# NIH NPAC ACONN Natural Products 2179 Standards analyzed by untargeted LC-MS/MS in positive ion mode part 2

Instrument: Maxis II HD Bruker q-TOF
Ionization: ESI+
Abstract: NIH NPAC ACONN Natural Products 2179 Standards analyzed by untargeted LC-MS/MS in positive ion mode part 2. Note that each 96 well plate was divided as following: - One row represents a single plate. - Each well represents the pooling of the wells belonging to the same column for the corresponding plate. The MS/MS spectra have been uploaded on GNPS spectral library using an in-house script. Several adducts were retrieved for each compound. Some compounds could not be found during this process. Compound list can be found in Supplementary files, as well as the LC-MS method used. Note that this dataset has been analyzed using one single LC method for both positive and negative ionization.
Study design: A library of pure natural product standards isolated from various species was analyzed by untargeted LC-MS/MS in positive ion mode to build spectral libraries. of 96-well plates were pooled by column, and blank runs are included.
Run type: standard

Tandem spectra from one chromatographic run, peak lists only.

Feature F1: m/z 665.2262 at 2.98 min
145.1009	100
277.1040	82
79.0206	81
171.0810	79
231.1012	62
249.1130	54
541.2079	41
154.9877	33
172.0850	30
173.0939	28
587.2081	26
172.9957	25
136.9747	22
247.0958	22
214.9883	21
144.0957	19
175.1184	19
162.1006	17
278.1112	16
185.0941	15
213.0911	15
295.1164	14
569.1987	14
157.1012	14
643.1807	13
146.1042	12
130.0738	12
211.0237	12

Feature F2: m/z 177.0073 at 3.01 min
95.0088	100
104.0149	69
96.0062	37
86.0026	34
116.0063	28
86.9994	21
125.0104	19
117.0028	17
105.0125	16
97.0027	15
147.0061	13
91.0552	12
117.9976	12
87.9941	9
107.0011	7
146.0061	6
108.9964	6
76.9985	5
126.0088	4
97.9971	3
79.0206	2
118.9981	2
69.9919	2
95.1218	2

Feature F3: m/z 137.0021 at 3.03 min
95.0092	100
95.9992	74
104.0133	48
86.9930	47
77.9872	32
116.0035	22
86.0030	16
125.0090	11
76.9961	10
87.9283	8
96.9985	7
87.9960	6
78.9922	5
99.0074	4
77.9179	4
101.9802	4
86.0396	4
105.0061	3
95.0978	3
74.9768	3
99.9905	3
70.9986	3
117.9982	3
72.9915	2
85.9031	2
87.0618	2

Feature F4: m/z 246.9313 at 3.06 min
186.9284	100
159.0073	84
171.9042	76
153.8926	45
168.9175	41
187.0023	39
143.0117	39
189.9132	36
90.9035	28
125.0032	21
168.9922	11
204.9385	10
140.9932	9
108.9142	6
126.9260	5
118.9122	5
143.9818	5
109.9661	4
155.8915	3
171.8686	3
79.0163	3
166.0663	3
166.9941	3
87.9038	3
182.0205	3
123.9459	2
163.0235	2
146.9589	2

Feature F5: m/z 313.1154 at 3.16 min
253.1115	100
152.9903	53
134.9786	41
81.0324	36
293.1438	35
244.1059	33
274.1084	31
275.1309	27
171.0014	25
226.0953	16
235.1001	16
105.0682	13
160.0061	12
141.9928	11
79.0207	11
203.0058	10
211.0881	10
124.9917	9
179.0182	9
123.9852	9
191.0254	8
196.0930	8
133.0993	8
93.0712	7
311.1523	7
121.0978	7
119.0852	7
161.0097	7

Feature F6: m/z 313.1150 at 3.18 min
253.1102	100
152.9881	63
79.0213	61
134.9788	57
293.1426	55
274.1043	46
171.0025	40
244.1103	39
226.0957	35
81.0345	29
217.0903	27
196.0895	25
149.0955	24
275.1272	24
235.0965	24
192.9573	23
91.0523	22
220.0936	22
167.0847	19
261.1207	19
200.0687	18
145.1041	18
123.9845	18
135.1192	17
141.9993	17
150.0625	16
109.1024	16
119.0825	16

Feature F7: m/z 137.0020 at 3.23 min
95.0090	100
86.9929	87
95.9985	57
104.0134	54
77.9872	15
86.0029	13
109.9881	5
116.0033	4
96.9964	4
87.9944	3
95.0991	3
116.9933	3
99.9985	3
86.9636	3
115.9842	3
81.9936	2
76.9981	2
81.8829	2
88.0346	2
78.9960	2

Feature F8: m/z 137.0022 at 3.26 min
95.0086	100
95.9985	82
86.9929	70
104.0143	50
86.0023	18
77.9868	13
87.9260	5
108.0109	5
97.0038	5
105.0026	5
109.9830	5
79.9872	4
125.0120	4
98.0034	3
125.9988	3
87.9070	3
76.9993	3
94.9760	2
86.0764	2
89.9457	2
107.9884	2
87.9908	2

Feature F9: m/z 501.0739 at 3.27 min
79.0204	100
157.0031	52
237.0797	34
424.0599	25
81.0157	23
163.0446	23
422.0404	22
365.1045	20
423.0716	20
158.0056	20
291.0532	19
94.0427	17
340.0668	16
157.0593	16
170.9832	15
292.9832	15
387.1858	15
406.1959	15
241.0265	15
422.3701	15
159.0154	15
171.0073	15
265.0818	14
363.0363	14
304.0148	13
330.9853	13
264.9659	13
384.0556	13

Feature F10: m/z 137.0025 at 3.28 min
95.0088	100
95.9986	83
86.9921	79
104.0122	51
86.0034	24
116.0054	15
77.9874	14
96.9994	11
76.9973	6
79.0201	6
95.1048	5
109.9968	4
80.0135	4
87.0819	4
94.9730	3
78.1027	3
108.0113	3
78.9870	3
120.9499	3
105.0159	3
90.9619	3
125.0112	3
102.9523	3
113.0191	3
118.9510	2
101.0855	2
99.0044	2
87.9286	2

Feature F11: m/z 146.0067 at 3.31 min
104.0159	100
95.0095	85
95.9975	66
86.9930	60
90.9439	46
88.9674	44
72.9343	42
70.9566	40
118.9196	35
116.9085	33
86.0034	29
116.0037	27
100.9403	24
71.9245	23
116.9717	23
76.9992	23
95.0817	23
134.9209	21
108.9618	20
107.9898	15
104.9914	15
131.9379	13
126.9228	13
132.9274	12
84.9967	12
136.9174	11
91.9473	10
104.9504	10

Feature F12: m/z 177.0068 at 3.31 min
95.0086	100
104.0138	57
96.0061	36
86.0023	28
117.0034	18
116.0051	15
86.9938	13
105.0129	12
97.0040	11
125.0101	10
117.9995	10
126.0080	8
76.9980	6
147.0046	5
87.9959	5
108.9941	4
77.9888	4
146.0077	4
91.0545	2
78.9831	2

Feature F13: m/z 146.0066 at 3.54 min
86.9921	100
95.9983	99
95.0094	81
134.9194	71
104.0136	59
90.9454	25
77.9875	23
70.9562	23
116.9094	22
86.0031	20
102.9504	19
87.9983	16
88.9135	14
107.9541	14
72.9357	14
90.9113	13
108.9582	13
127.9782	12
125.0108	11
133.9115	11
88.9575	11
99.0050	10
116.9749	10
98.9643	9
124.9900	9
117.9114	9
78.0199	9
97.0051	8

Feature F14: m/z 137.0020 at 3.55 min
95.0095	100
86.9924	81
95.9988	67
86.0029	32
104.0129	24
77.9872	19
116.0087	11
87.9885	6
87.9280	5
131.0202	5
76.9968	5
102.9531	4
73.9815	4
97.0050	4
95.0516	3
82.0060	3
97.9964	3
106.9980	3
107.9964	3
79.0216	3
110.0110	3
74.9743	3
109.9848	3
116.0909	2
70.9149	2
109.1026	2
95.9683	2
81.0414	2

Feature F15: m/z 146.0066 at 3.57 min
95.0099	100
95.9999	49
104.0143	38
90.9478	37
86.9923	36
86.0008	28
72.9369	27
134.9197	20
118.9701	14
120.9608	14
96.9933	13
88.9631	12
87.9266	11
116.9097	11
77.9914	11
135.9188	9
116.0035	9
77.8831	9
136.9359	8
88.9206	8
79.0273	7
126.9709	7
86.9713	7
138.9468	7
87.9986	6
133.9133	6
109.9869	6
76.9981	6

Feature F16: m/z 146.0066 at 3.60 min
95.0087	100
90.9488	42
134.9196	39
96.0003	30
88.9696	23
135.9198	21
86.9955	18
104.0143	17
86.0039	13
125.9600	12
106.9806	12
97.0055	12
116.9103	12
108.9588	11
74.9341	11
136.9162	10
76.9969	10
97.9944	8
108.9216	8
99.0065	8
118.9286	7
103.9828	7
107.0038	7
115.9992	6
118.9967	6
91.9449	6
87.9933	5
72.9573	5

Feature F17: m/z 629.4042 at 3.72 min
629.4075	100
299.2018	58
149.0967	28
213.1648	25
159.1158	23
277.1794	22
249.1860	21
259.1727	20
105.0690	19
121.1011	18
135.0785	17
281.1938	17
107.0887	15
131.0858	15
157.1001	14
135.1195	14
217.1573	13
199.1501	12
175.1177	12
317.2100	12
143.0838	11
253.1953	11
187.1495	10
173.1324	10
241.1577	10
158.1053	9
133.0992	9
171.1152	9

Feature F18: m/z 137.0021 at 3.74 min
95.0087	100
86.9926	56
104.0140	47
95.9974	44
86.0035	30
116.0059	22
125.0113	15
77.9871	11
97.0070	9
99.0065	5
105.0165	4
105.0021	4
120.9606	3
87.9983	3
91.9882	3
95.9762	3
116.9957	3
132.9456	3
118.9503	2

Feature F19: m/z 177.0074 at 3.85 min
95.0090	100
104.0138	59
96.0068	35
116.0063	25
86.0023	21
86.9947	13
147.0055	11
105.0112	10
125.0112	9
108.9938	9
117.0043	8
97.0026	8
126.0088	7
117.9991	7
146.0067	6
91.0549	6
87.9973	4
102.9532	4
76.9984	3
98.0019	3
109.9881	3
85.9699	2

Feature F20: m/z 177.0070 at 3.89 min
95.0090	100
104.0151	39
86.0027	36
96.0041	32
116.0050	25
86.9945	13
105.0118	13
126.0084	12
125.0118	11
118.0005	9
77.9947	9
108.9951	8
91.0545	8
147.0041	7
97.0010	5
106.9986	4
107.9980	4
127.0069	4
146.0121	4
152.9885	3
138.9986	3
118.9879	3
87.9898	3
99.9866	2
115.0949	2
137.9964	2
105.9269	2
79.0245	2

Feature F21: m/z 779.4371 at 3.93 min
299.2015	100
637.4136	86
79.0212	66
647.3982	55
665.4074	54
121.0994	49
149.0959	40
217.1584	38
281.1910	38
683.4146	38
133.1001	32
313.1813	31
107.0852	31
135.0811	30
331.1877	29
95.0865	27
145.0988	26
171.1161	26
638.4086	26
317.2133	25
105.0686	23
177.1626	22
119.0839	21
135.1155	20
684.4181	20
303.1928	20
163.1109	19
300.2064	18

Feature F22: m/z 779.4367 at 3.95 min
299.2016	100
637.4073	60
121.1015	55
159.1160	40
281.1891	38
647.3956	36
665.3954	32
171.1147	29
161.1348	27
109.0999	27
317.2133	25
331.1914	24
79.0210	23
145.0993	22
313.1794	21
683.4228	21
648.3997	20
187.1478	18
300.2031	18
269.1887	18
107.0861	17
635.3944	17
105.0682	17
173.1298	16
213.1689	16
303.1940	16
135.0821	15
123.1187	15

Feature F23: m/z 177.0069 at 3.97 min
95.0091	100
104.0141	56
86.0037	52
116.0048	30
96.0071	25
125.0115	23
117.0047	14
86.9926	14
105.0136	13
91.0540	12
78.9932	10
87.9973	9
118.0001	8
118.9961	8
147.0051	7
77.9873	5
108.9930	5
127.0079	5
96.9947	5
107.9950	4
109.9889	3
113.0203	3
85.8695	3
146.0108	3
106.0102	3
86.9723	3
106.9964	2

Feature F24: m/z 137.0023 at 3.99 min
95.9986	100
104.0145	61
86.0034	51
95.0088	49
86.9926	48
98.0065	12
105.0202	11
87.9999	10
116.0041	8
77.9869	7
109.9871	7
107.0022	6
78.0119	6
76.9877	6
119.9137	6
87.9287	6
96.0782	5
108.0080	4
120.9629	4
97.9785	3

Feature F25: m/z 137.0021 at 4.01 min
95.0077	100
95.9988	87
104.0140	68
86.9918	59
76.9978	19
105.0047	16
86.0013	11
86.0421	9
99.0077	9
87.9857	7
106.0561	6
77.9827	6
95.0588	6
101.9987	6
97.9922	6
87.0986	5
120.9642	5
118.0001	5
96.9940	4
99.9934	4
106.9988	4
78.0132	4
102.9505	4
74.9749	3
72.9390	3
96.9530	2

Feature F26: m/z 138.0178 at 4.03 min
95.0091	100
104.0142	61
79.0195	51
86.9917	25
78.9944	24
100.9848	22
105.0128	20
96.9982	19
116.0061	17
109.0007	11

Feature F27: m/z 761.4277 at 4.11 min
299.1993	100
269.1902	82
121.1001	68
303.1966	56
331.1899	51
119.0857	45
281.1906	43
199.1496	38
267.1724	38
313.1779	37
149.0958	37
647.3984	35
317.2077	35
175.1490	34
295.1714	31
111.0455	30
109.1013	30
173.1328	30
187.1440	29
285.1850	28
135.0792	28
143.0860	28
95.0868	28
629.3836	27
241.1587	26
175.1087	26
257.1868	25
155.0825	25

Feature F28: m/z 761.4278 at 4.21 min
299.2030	100
281.1907	65
313.1795	22
300.2031	22
331.1900	21
119.0867	18
159.1178	17
121.0989	16
611.3724	16
295.1699	15
601.3850	14
187.1510	14
159.0809	14
79.0191	14
173.1321	13
81.0332	13
199.1500	13
131.0845	12
285.1815	12
189.1665	12
95.0853	11
149.0961	11
135.0803	11
205.1580	11
133.1013	10
197.1325	10
629.3892	10
175.1497	10

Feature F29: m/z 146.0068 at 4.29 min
104.0142	100
95.0075	97
86.9921	80
95.9837	73
86.0029	72
108.9618	32
90.9510	31
88.9713	31
98.9519	30
108.9770	30
137.9023	27
107.0016	24
93.0342	15
120.9077	13

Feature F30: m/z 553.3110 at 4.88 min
363.1719	100
251.0473	91
419.2353	81
307.1100	58
475.2964	36
364.1737	19
252.0541	15
420.2379	13
308.1137	8
225.0457	7
79.0228	6
285.0190	5
253.0577	5
365.1814	4
223.0640	4
299.0666	3
476.2979	3
371.0988	3
252.0235	3
491.4346	3
269.0605	3
251.1609	2
175.0097	2
418.8689	2
152.0611	2
234.9712	2
381.1802	2
299.0451	2

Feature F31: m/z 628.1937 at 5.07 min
355.0710	100
299.0620	91
225.0431	90
371.1017	65
223.0636	59
285.0102	59
91.0566	31
356.0709	25
359.0312	24
300.0608	19
73.0463	18
167.0556	17
429.0875	16
372.1011	16
226.0433	15
283.0325	15
297.0828	12
286.0085	12
445.1211	12
281.0508	12
373.0908	10
266.9991	8
301.0552	8
357.0669	8
227.0401	8
149.0464	7
224.0631	7
360.0303	7

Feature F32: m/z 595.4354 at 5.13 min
299.2008	100
595.4390	95
149.0960	72
281.1905	60
163.1128	43
145.1002	42
121.0998	41
217.1584	36
173.1317	31
159.1168	30
131.0855	30
135.0791	27
95.0850	27
107.0849	27
157.1022	26
147.0800	26
133.1023	25
93.0708	24
300.2037	24
317.2128	23
147.1169	22
177.1635	22
105.0691	22
119.0857	21
187.1492	19
161.0961	19
95.0490	17
123.1158	17

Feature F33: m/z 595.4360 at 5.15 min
299.2009	100
595.4361	99
149.0962	97
145.1017	58
81.0327	45
135.0788	43
281.1914	42
107.0848	40
159.1172	38
93.0677	37
105.0705	37
217.1571	37
133.1008	33
157.0996	32
109.1024	31
95.0853	31
131.0831	30
183.1171	30
121.1011	29
119.0861	29
121.0649	28
135.1158	24
282.1941	22
143.0853	21
253.1922	20
199.1491	20
79.0519	20
91.0543	20

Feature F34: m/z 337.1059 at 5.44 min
337.1042	100
123.1184	16
259.0674	7
128.1056	7
155.9869	7
97.0699	6
204.8910	5
291.1683	5
198.1843	5
258.9531	5
295.0034	5
215.0310	4
251.1246	4
177.1655	4
165.0491	4
136.9590	4
154.9433	4
139.1131	4
156.1331	4
161.0138	3
163.1505	3
180.9171	3

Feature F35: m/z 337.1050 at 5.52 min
337.1048	100
318.2713	14
249.1042	13
279.1211	12
154.9969	11
229.9583	11
161.0982	11
118.0624	11
222.8876	11
172.9847	10
166.1596	10
247.2414	9
278.9479	9
254.2828	9
95.0867	9
133.9368	9
320.3266	9
218.9142	9
301.0731	8
211.8913	8
319.3396	8
137.1344	8
220.8838	8
152.9544	7
321.3129	7
291.0992	7
196.9766	7
296.3326	7

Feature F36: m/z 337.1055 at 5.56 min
337.1080	100
155.9819	18
83.0813	12
121.0666	11
207.1053	11
204.0771	9
170.9621	9
209.8767	9
106.0643	8
205.0964	8
154.1176	8
131.0005	8
107.0873	8
152.9475	7
173.0762	6
216.9706	6
232.9872	6
184.8924	5
256.1099	5
270.8818	4

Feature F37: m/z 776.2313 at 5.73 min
299.0624	100
355.0709	82
285.0106	65
225.0429	53
371.1016	51
359.0294	40
223.0629	35
300.0631	29
91.0576	29
429.0880	29
167.0558	26
73.0461	22
356.0726	21
281.0540	15
445.1197	15
372.1023	12
149.0456	12
357.0726	9
227.0368	9
297.0837	9
286.0096	8
303.0172	8
283.0257	8
226.0447	8
430.0894	8
224.0625	7
373.1002	7
299.0300	7

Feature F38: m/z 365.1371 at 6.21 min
365.1392	100
282.8659	20
155.9572	14
272.8856	9
300.8545	9
154.9516	8
196.8593	7
281.8705	7
243.1053	7
229.8645	7
80.9493	7
97.0962	6
305.1724	6
170.9339	6
181.0552	6
155.9359	5
311.9648	5
163.9548	5
195.8809	5
107.0897	5
162.9967	5
158.9358	5
165.9474	5
249.8464	5
170.9670	4
169.9156	4
349.0693	4
220.8812	4

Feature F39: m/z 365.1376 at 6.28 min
365.1342	100
300.8783	59
318.8947	15
290.8891	14
282.8671	14
261.9294	12
155.9565	11
94.0294	10
282.8940	10
80.9480	10
199.0377	9
273.8889	9
154.9455	9
219.9914	8
283.8670	8
347.1433	8
194.8531	7
105.9376	7
237.9747	7
161.0172	7
235.9470	7
272.8810	7
225.8600	6
342.0028	6
249.0206	5
197.8702	5
140.9278	5
147.0028	5

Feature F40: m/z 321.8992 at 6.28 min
153.9602	100
288.8952	59
152.9503	57
270.8871	49
170.9615	49
298.8791	47
252.8741	44
228.8951	20
254.8912	18
316.9014	14
280.8690	14
123.9134	12
258.8866	11
211.8929	11
102.9147	11
137.9252	11
209.8793	10
185.9498	10
148.9301	10
225.8456	10
202.8480	10
122.9380	9
204.8746	8
163.9303	8
156.9546	8
280.8427	8
200.8898	8
108.9274	8

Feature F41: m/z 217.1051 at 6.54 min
217.1034	100
80.9405	14
136.9139	14
143.0860	14
76.9381	13
122.9407	10
156.9590	9
94.9626	9
161.1134	6

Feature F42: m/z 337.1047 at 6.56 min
337.1024	100
170.9611	23
155.9943	14
79.0165	9
156.9630	9
260.1984	9
180.9562	8
153.9893	8
138.9375	8
152.9488	8
258.9616	8
124.9341	7
249.0908	7
221.9689	6
230.9665	6
165.9825	5
291.1458	5
116.1400	5
195.9636	5
155.9419	5
133.9876	4
120.9260	4
102.9151	4
276.9841	4
321.3111	4
132.9858	3

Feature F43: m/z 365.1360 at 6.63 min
365.1380	100
290.8911	11
300.8766	11
318.8833	10
184.8885	9
123.9560	9
107.9646	8
155.9561	8
139.9219	8
304.8676	8
154.9482	8
306.2020	7
327.0100	7
160.9694	7
270.0419	6
76.9314	6
282.8648	6
88.1114	6
145.9395	6
217.0808	5
273.2400	5
243.0975	5
144.9916	5
233.8986	5
258.8837	4
132.9871	4
245.8670	4
246.0150	4

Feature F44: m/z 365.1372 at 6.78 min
365.1373	100
300.8788	11
161.0197	6
243.1030	5
182.8353	5
184.8988	4
162.0371	4
304.8819	4
318.9002	4
147.1175	4
209.0326	4
172.9591	4
158.9412	4
224.0106	3
292.8955	3
197.9933	3
281.1245	3
157.9605	3
247.0606	3
206.9212	3
155.9536	3
218.9169	3
230.1085	3
235.8975	3
95.0112	3
282.8746	3
189.9541	3
189.0051	2

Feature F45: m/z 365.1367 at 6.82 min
365.1399	100
172.9572	20
272.8842	19
300.8820	13
326.9925	9
304.8770	9
211.8783	8
152.9554	8
318.9574	7
360.1718	6
254.8751	6
224.8704	6
104.0114	6
232.9018	6
161.0151	6
284.7103	6
90.9759	5
162.9918	5
184.8787	5
163.9888	5
124.9687	4
282.8703	4
289.9079	4
200.8609	4
138.9213	4
155.9557	4
231.9028	4
286.8639	4

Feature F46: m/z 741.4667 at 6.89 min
663.4601	100
495.2671	83
607.3965	67
439.2060	55
551.3325	51
383.1413	43
664.4637	32
496.2733	22
608.3996	21
327.0801	15
552.3331	13
440.2136	11
251.0459	7
665.4659	6
384.1495	4
307.1152	4
685.4422	4
147.1192	3
497.2706	3
609.3984	3
328.0894	3
439.1244	2

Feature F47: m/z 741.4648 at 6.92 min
663.4503	100
495.2665	94
607.3912	54
439.1982	54
551.3328	45
383.1403	34
664.4637	31
496.2684	20
552.3287	20
440.1981	18
251.0475	12
384.1488	11
327.0745	11
608.3844	11
147.1140	8
663.3873	8
307.1043	7
665.4603	7
553.3222	7
685.4310	6
609.4006	5
91.0599	5
552.2772	5
158.9663	4
308.1074	3
105.0678	3
495.9061	3
384.0937	3

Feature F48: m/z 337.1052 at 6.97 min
337.1038	100
152.9494	15
122.9466	12
170.9627	10
153.9626	10
135.0047	10
196.0361	10
93.9517	9
269.0393	9
83.0893	7
165.1662	7
154.9700	6
154.9435	6
142.9947	5
123.9457	5
294.1671	5
132.9907	5
180.9504	5
91.0405	4
250.9978	4

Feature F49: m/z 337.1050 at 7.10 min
337.1023	100
152.9472	28
154.9655	19
247.0803	19
153.9547	16
314.0290	14
122.9289	14
155.9927	12
232.9954	12
215.9866	11
200.9565	11
106.9235	10
212.9323	10
180.9481	9
170.9619	9
97.1093	9
297.0696	9
295.0071	7
155.9612	7
281.1024	6
276.9930	6
300.8746	5
77.9318	5

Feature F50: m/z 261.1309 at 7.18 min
261.1282	100
170.9923	23
124.9332	12
154.9455	11
172.9541	10
79.0204	8
164.9421	7
193.9923	6
228.8873	5
156.0458	5
180.9939	4
156.9659	4
153.9613	4
232.9057	4
161.0915	4
182.0785	4
177.0908	4
215.8927	4
132.9148	4
205.1676	4
232.9606	4
133.0623	4
128.0634	4
234.0813	4
102.0430	4
133.9769	4
162.0867	4
166.9549	4

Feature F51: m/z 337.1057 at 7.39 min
337.1095	100
198.9650	19
230.9688	15
91.0575	12
154.8782	11
200.9590	10
275.1255	8
158.9512	8
276.9814	6
170.9652	6
232.9920	6
272.9837	6
199.9972	5
223.0937	4
